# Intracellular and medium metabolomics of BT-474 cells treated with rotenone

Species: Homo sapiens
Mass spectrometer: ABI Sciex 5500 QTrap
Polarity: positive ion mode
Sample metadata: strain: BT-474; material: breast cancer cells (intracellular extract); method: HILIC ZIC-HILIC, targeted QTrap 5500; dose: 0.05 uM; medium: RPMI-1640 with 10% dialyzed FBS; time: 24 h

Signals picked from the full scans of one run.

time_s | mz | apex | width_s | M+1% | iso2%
252 | 456.800 | 1.9e2 | 10 | - | -
265 | 86.096 | 6.2e6 | 12 | - | -
265 | 69.070 | 6.0e6 | 11 | - | -
289 | 122.027 | 6.0e4 | 24 | - | -
379 | 90.055 | 7.9e6 | 19 | - | -
403 | 90.055 | 1.4e6 | 11 | - | -
416 | 76.039 | 3.1e6 | 11 | - | -
587 | 60.080 | 2.1e6 | 25 | - | -
